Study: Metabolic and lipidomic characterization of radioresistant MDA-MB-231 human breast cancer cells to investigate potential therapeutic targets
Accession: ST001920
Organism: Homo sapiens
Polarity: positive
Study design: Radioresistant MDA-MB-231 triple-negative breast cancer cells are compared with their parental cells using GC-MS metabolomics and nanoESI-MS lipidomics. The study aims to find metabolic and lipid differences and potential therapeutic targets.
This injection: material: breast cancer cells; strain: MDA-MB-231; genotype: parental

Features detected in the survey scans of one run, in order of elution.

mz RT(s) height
609.3 19 2.9e4
594.3 19 2.6e4
782.6 19 2.6e4
810.5 19 2.4e4
815.4 19 2.3e4
895.5 19 2.1e4
606.5 19 1.6e4
734.4 20 2.9e4
592.9 20 2.6e4
508.7 20 2.3e4
1038.7 20 1.8e4
773.9 20 1.8e4
579.8 20 1.7e4
578.3 20 2.7e4
747.6 20 2.0e4
564.1 20 2.0e4
592.1 20 1.9e4
684.1 20 1.9e4
607.4 20 1.8e4
822.9 20 1.8e4
1041.1 20 1.5e4
1053.6 20 1.5e4
523.0 20 1.5e4
832.6 20 2.3e4
1034.6 20 2.1e4
685.1 20 1.9e4
1043.6 20 1.8e4
643.1 20 1.6e4
812.7 20 1.5e4
840.9 20 1.5e4
846.4 20 1.5e4
595.9 20 2.5e4
985.4 20 2.2e4
532.4 20 2.2e4
615.3 20 1.9e4
747.5 20 1.7e4
831.4 20 1.6e4
617.1 20 1.5e4
798.9 20 2.3e4
564.2 20 2.0e4
826.3 20 1.7e4
763.5 20 1.6e4
687.1 20 1.6e4
897.1 20 2.5e4
816.3 20 2.4e4
1043.0 20 1.5e4
614.9 20 2.4e4
612.7 20 2.4e4
623.1 20 1.9e4
1037.6 20 1.8e4
1026.3 20 1.6e4
792.7 20 1.6e4
640.1 20 1.7e4
640.4 20 1.6e4
1044.4 20 1.5e4
1070.2 21 2.3e4
706.5 21 2.2e4
625.5 21 1.7e4
797.5 21 1.6e4
678.5 21 1.6e4
1072.3 21 1.5e4
825.5 21 1.5e4
762.6 21 2.8e4
585.1 21 2.8e4
706.6 21 2.2e4
822.8 21 2.2e4
774.3 21 2.1e4
790.5 21 2.1e4
896.5 21 1.8e4
1015.4 21 1.8e4
834.4 21 1.7e4
795.5 21 1.6e4
628.2 21 1.6e4
578.9 21 2.9e4
816.5 21 2.5e4
758.1 21 2.3e4
796.0 21 2.1e4
585.4 21 2.0e4
1027.2 21 1.5e4
830.6 21 1.5e4
615.0 21 2.0e4
641.8 21 1.7e4
782.9 21 1.7e4
616.3 21 1.7e4
1073.1 21 1.5e4
1008.5 21 1.5e4
808.5 21 2.5e4
768.5 21 2.3e4
895.9 21 2.0e4
772.6 21 1.8e4
1056.1 21 1.6e4
826.6 21 1.6e4
707.5 21 1.6e4
680.2 21 1.5e4
773.4 21 1.5e4
592.8 21 2.9e4
627.2 21 2.9e4
815.0 21 2.7e4
703.4 21 2.1e4
1169.3 21 1.8e4
